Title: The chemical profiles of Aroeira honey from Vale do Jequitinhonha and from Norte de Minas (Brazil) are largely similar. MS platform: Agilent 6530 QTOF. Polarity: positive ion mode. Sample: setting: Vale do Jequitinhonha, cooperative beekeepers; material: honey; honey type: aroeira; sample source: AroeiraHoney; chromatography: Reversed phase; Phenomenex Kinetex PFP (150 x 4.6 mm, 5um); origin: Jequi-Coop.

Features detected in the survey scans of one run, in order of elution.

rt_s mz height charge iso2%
720 278.134 1.0e3 - -
721 159.082 2.3e3 - -
721 287.143 1.8e3 - -
721 428.156 1.3e3 - -
721 273.136 1.3e3 - -
721 289.124 1.3e3 - -
721 137.964 1.3e3 - -
721 148.037 1.2e3 - -
721 200.104 1.2e3 - -
721 151.075 1.1e3 - -
721 317.156 1.0e3 - -
721 133.050 1.0e3 - -
721 335.138 3.7e3 - -
721 353.243 2.6e3 - -
721 223.131 1.7e3 - -
721 221.116 1.3e3 - -
721 445.204 1.2e3 - -
721 317.121 1.1e3 - -
721 170.153 1.0e3 - -
721 217.104 1.0e3 - -
721 109.027 1.0e3 - -
722 198.148 1.6e3 - -
722 406.247 1.0e3 - -
723 113.060 1.0e3 - -
723 105.033 1.2e3 - -
724 184.985 3.5e3 - -
724 217.159 1.3e3 - -
724 157.085 1.1e3 - -
724 238.142 1.1e3 - -
725 299.088 2.8e3 - -
725 185.042 2.7e3 - -
725 112.007 2.2e3 - -
725 323.143 2.1e3 - -
725 127.039 1.9e3 - -
725 182.962 1.6e3 - -
725 223.097 1.5e3 - -
725 209.117 1.5e3 - -
725 325.108 1.4e3 - -
725 155.106 1.4e3 - -
725 227.127 1.3e3 - -
725 221.078 1.2e3 - -
725 392.286 9.8e2 - -
725 186.980 9.6e2 - -
725 121.030 1.5e3 - -
725 319.115 1.2e3 - -
725 129.103 1.1e3 - -
726 171.102 3.3e3 - -
726 151.035 2.7e3 - -
726 182.985 2.3e3 - -
726 197.078 1.9e3 - -
726 143.002 1.8e3 - -
726 139.965 1.6e3 - -
726 115.960 1.5e3 - -
726 168.981 1.4e3 - -
726 315.157 1.0e3 - -
726 173.079 1.0e3 - -
726 167.105 9.7e2 - -
726 347.122 3.2e3 - -
726 241.945 2.4e3 - -
727 111.011 2.4e3 - -
727 393.297 1.4e3 - -
727 227.063 1.3e3 - -
727 269.138 1.0e3 - -
727 223.065 9.8e2 - -
727 944.000 9.2e2 - -
727 108.084 1.8e3 - -
727 100.933 1.7e3 - -
728 143.959 4.1e3 - -
728 128.987 3.0e3 - -
728 113.964 3.0e3 - -
728 145.955 1.4e3 - -
